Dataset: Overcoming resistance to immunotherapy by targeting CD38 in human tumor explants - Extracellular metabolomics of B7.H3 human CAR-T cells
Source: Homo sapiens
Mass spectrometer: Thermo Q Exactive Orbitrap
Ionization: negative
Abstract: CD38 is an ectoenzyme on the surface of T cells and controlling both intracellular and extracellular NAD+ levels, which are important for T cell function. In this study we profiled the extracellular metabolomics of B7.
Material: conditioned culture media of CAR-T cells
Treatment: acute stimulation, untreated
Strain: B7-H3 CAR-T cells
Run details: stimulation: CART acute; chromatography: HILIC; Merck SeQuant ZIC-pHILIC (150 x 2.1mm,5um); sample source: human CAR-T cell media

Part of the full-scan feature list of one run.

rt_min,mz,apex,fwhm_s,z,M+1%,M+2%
10.70,326.988,8.3e5,7,-,-,-
10.70,386.973,3.8e5,8,-,-,-
10.70,308.057,3.4e5,14,-,-,-
10.72,397.889,9.7e5,12,-,-,-
10.72,652.756,7.1e5,13,-,-,-
10.72,330.879,6.8e5,14,-,-,-
10.72,300.908,6.6e5,10,-,-,-
10.72,136.962,4.7e5,28,-,-,-
10.72,518.818,3.4e5,8,-,-,-
10.72,154.998,3.4e5,15,-,-,-
10.72,260.088,3.1e5,10,-,-,-
10.72,312.093,3.1e5,12,-,-,-
10.72,298.857,2.8e5,9,-,-,-
10.72,192.066,2.6e5,16,-,-,-
10.74,132.946,2.5e6,10,-,-,-
10.74,586.853,1.9e6,9,-,-,-
10.74,510.859,1.6e6,13,-,-,-
10.74,140.976,1.6e6,13,-,-,-
10.74,539.055,1.5e6,9,-,-,-
10.74,496.862,1.4e6,14,-,-,-
10.74,684.833,9.6e5,9,-,-,-
10.74,782.810,7.3e5,6,-,-,-
10.74,474.812,7.2e5,10,-,-,-
10.74,232.902,6.8e5,17,-,-,-
10.74,202.932,6.1e5,12,-,-,-
10.74,360.875,6.0e5,9,-,-,-
10.74,436.827,5.8e5,16,-,-,-
10.74,276.885,5.1e5,6,-,-,-
10.74,618.786,4.4e5,12,-,-,-
10.74,432.856,4.1e5,13,-,-,-
10.74,495.865,4.1e5,15,-,-,-
10.74,80.963,3.7e5,13,-,-,-
10.74,117.036,3.6e5,27,-,-,-
10.74,806.755,3.4e5,8,-,-,-
10.74,392.904,3.3e5,12,-,-,-
10.74,426.818,2.8e5,7,-,-,-
10.74,352.889,2.7e5,13,-,-,-
10.74,572.789,2.7e5,15,-,-,-
10.74,274.140,2.6e5,12,-,-,-
10.76,316.868,1.9e6,10,-,-,-
10.76,441.079,1.7e6,9,1,13,-
10.76,198.917,1.7e6,17,-,-,-
10.76,146.045,1.3e6,21,-,-,-
10.76,394.846,1.0e6,9,-,-,-
10.76,88.988,9.8e5,23,-,-,-
10.76,134.943,9.1e5,10,-,-,-
10.76,732.723,9.0e5,7,-,-,-
10.76,428.855,9.0e5,10,-,-,-
10.76,255.912,7.7e5,9,-,-,-
10.76,175.946,6.1e5,14,-,-,-
10.76,608.835,5.6e5,13,-,-,-
10.76,637.033,5.6e5,9,-,-,-
10.76,228.027,5.1e5,15,-,-,-
10.76,634.746,4.9e5,8,-,-,-
10.76,137.940,4.9e5,20,-,-,-
10.76,554.778,3.9e5,9,-,-,-
10.76,660.978,3.6e5,7,-,-,-
10.76,220.942,3.6e5,7,-,-,-
10.76,526.831,3.6e5,7,-,-,-
10.76,201.135,2.6e5,8,-,-,-
10.78,259.022,2.8e6,13,-,-,-
10.78,314.880,1.5e6,9,-,-,-
10.78,337.088,7.7e5,21,-,-,-
10.78,458.852,6.0e5,20,-,-,-
10.78,252.923,5.9e5,29,-,-,-
10.78,256.909,4.9e5,9,-,-,-
10.78,122.966,4.3e5,15,-,-,-
10.78,538.818,4.2e5,16,-,-,-
10.78,880.789,4.0e5,7,-,-,-
10.78,181.071,3.9e5,27,-,-,-
10.78,156.936,3.9e5,12,-,-,-
10.78,194.874,3.5e5,10,-,-,-
10.78,227.114,3.4e5,13,-,-,-
10.78,194.964,3.2e5,3,-,-,-
10.78,237.901,3.2e5,9,-,-,-
10.78,296.894,2.9e5,12,-,-,-
10.78,195.020,2.7e5,10,-,-,-
10.78,196.061,2.6e5,19,-,-,-
10.80,356.999,1.2e6,9,-,-,-
10.80,172.025,1.1e6,13,-,-,-
10.80,103.003,1.0e6,14,-,-,-
10.80,234.913,5.4e5,28,-,-,-
10.80,336.886,2.8e5,25,-,-,-
10.80,126.019,2.8e5,30,-,-,-
10.80,212.056,2.8e5,14,-,-,-
10.80,256.917,2.6e5,9,-,-,-
10.82,175.024,1.4e6,15,-,-,-
10.82,132.030,9.7e5,24,-,-,-
10.82,118.951,7.8e5,29,-,-,-
10.82,86.024,5.7e5,19,-,-,-
10.82,142.014,5.1e5,19,-,-,-
10.82,296.869,5.1e5,10,-,-,-
10.82,371.025,4.6e5,16,-,-,-
10.82,139.980,3.3e5,17,-,-,-
10.83,311.037,1.5e6,10,-,-,-
10.83,236.040,4.3e5,14,-,-,-
10.83,632.782,3.5e5,19,-,-,-
10.83,205.035,2.7e5,16,-,-,-
10.85,333.059,9.3e5,10,-,-,-
10.85,131.046,8.5e5,32,-,-,-
10.85,274.980,7.1e5,12,-,-,-
10.85,534.803,6.6e5,21,-,-,-
10.85,113.035,6.3e5,30,-,-,-
10.85,206.030,4.1e5,12,-,-,-
10.85,358.887,3.0e5,14,-,-,-
10.87,291.083,8.2e5,12,-,-,-
10.87,162.048,7.4e5,22,-,-,-
10.87,205.052,6.1e5,15,-,-,-
10.87,200.943,3.2e5,12,-,-,-
10.87,380.943,3.1e5,9,-,-,-
10.87,151.051,3.0e5,14,-,-,-
10.87,364.071,2.5e5,14,-,-,-
10.89,333.026,2.3e6,8,1,13,-
10.89,351.037,2.3e6,8,1,13,-
10.89,395.027,2.3e6,9,1,13,-
10.89,349.021,1.3e6,9,1,11,-
10.89,135.945,1.2e6,21,-,-,-
10.89,363.001,1.0e6,7,-,-,-
10.89,318.014,9.1e5,8,-,-,-
10.89,274.024,8.5e5,7,-,-,-
10.89,221.060,8.2e5,8,-,-,-
10.89,332.030,7.9e5,7,-,-,-
10.89,193.035,6.4e5,20,-,-,-
10.89,394.030,6.1e5,9,-,-,-
10.89,170.045,5.8e5,19,-,-,-
10.89,350.041,5.5e5,9,-,-,-
10.89,312.977,5.5e5,12,-,-,-
10.89,427.053,5.2e5,7,-,-,-
10.89,281.970,5.1e5,8,-,-,-
10.89,305.031,4.4e5,8,-,-,-
10.89,230.990,4.3e5,9,-,-,-
10.89,348.025,3.7e5,7,-,-,-
10.89,114.019,3.1e5,37,-,-,-
10.89,239.077,3.1e5,12,-,-,-
10.89,237.980,2.9e5,7,-,-,-
10.91,282.966,2.3e6,9,-,-,-
10.91,279.071,1.5e6,14,1,12,-
10.91,461.043,1.1e6,10,-,-,-
10.91,443.034,1.1e6,9,-,-,-
10.91,238.976,1.0e6,9,-,-,-
10.91,215.032,1.0e6,10,-,-,-
10.91,141.019,9.4e5,21,-,-,-
10.91,429.024,8.8e5,8,-,-,-
10.91,285.018,7.6e5,9,-,-,-
10.91,323.061,6.3e5,19,-,-,-
10.91,376.020,5.9e5,10,-,-,-
10.91,362.004,3.9e5,7,-,-,-
10.91,283.029,3.9e5,12,-,-,-
10.91,316.953,3.5e5,12,-,-,-
10.91,365.016,3.3e5,7,-,-,-
10.91,359.119,2.9e5,8,-,-,-
10.91,434.863,2.9e5,15,-,-,-
10.91,321.026,2.9e5,10,-,-,-
10.91,247.026,2.8e5,7,-,-,-
10.91,363.037,2.6e5,17,-,-,-
10.93,243.061,9.4e5,12,-,-,-
10.93,200.986,9.1e5,12,-,-,-
10.93,299.014,7.9e5,10,-,-,-
10.93,320.067,4.6e5,7,-,-,-
10.93,189.004,4.5e5,8,-,-,-
10.93,213.051,3.8e5,9,-,-,-
10.93,441.068,3.5e5,8,-,-,-
10.93,216.051,3.2e5,17,-,-,-
10.93,187.024,2.6e5,15,-,-,-
10.95,345.057,2.8e6,10,1,15,7
10.95,273.072,1.7e6,10,1,13,-
10.95,321.063,1.5e6,8,-,-,-
10.95,364.056,1.2e6,8,-,-,-
10.95,218.030,9.9e5,13,-,-,-
10.95,159.029,8.6e5,28,-,-,-
10.95,196.894,7.3e5,12,-,-,-
10.95,201.037,3.8e5,8,-,-,-
10.95,259.045,3.4e5,12,-,-,-
10.95,532.840,3.3e5,15,-,-,-
10.95,511.110,3.1e5,7,-,-,-
10.95,257.041,3.1e5,13,-,-,-
10.95,217.029,3.0e5,12,-,-,-
10.95,230.996,2.7e5,14,-,-,-
10.97,363.067,1.2e6,14,-,-,-
10.97,379.068,8.5e5,9,-,-,-
10.97,170.993,7.0e5,13,-,-,-
10.97,397.079,6.4e5,9,-,-,-
10.97,727.066,4.2e5,10,-,-,-
10.97,279.035,3.6e5,20,-,-,-
10.97,177.040,3.6e5,14,-,-,-
10.97,293.051,3.2e5,15,-,-,-
10.97,378.886,2.7e5,25,-,-,-
10.99,261.007,1.7e6,10,1,13,-
10.99,124.040,1.4e6,278,-,-,-
10.99,259.056,7.0e5,12,-,-,-
10.99,387.010,3.4e5,7,-,-,-
11.01,140.983,1.1e6,12,-,-,-
11.01,469.203,7.5e5,14,-,-,-
11.01,278.051,7.2e5,10,-,-,-
11.01,142.998,6.4e5,13,-,-,-
11.01,257.030,5.4e5,10,-,-,-
11.01,461.057,4.0e5,10,-,-,-
11.01,316.937,3.7e5,10,-,-,-
11.01,367.051,2.7e5,8,-,-,-
11.01,407.082,2.7e5,15,-,-,-
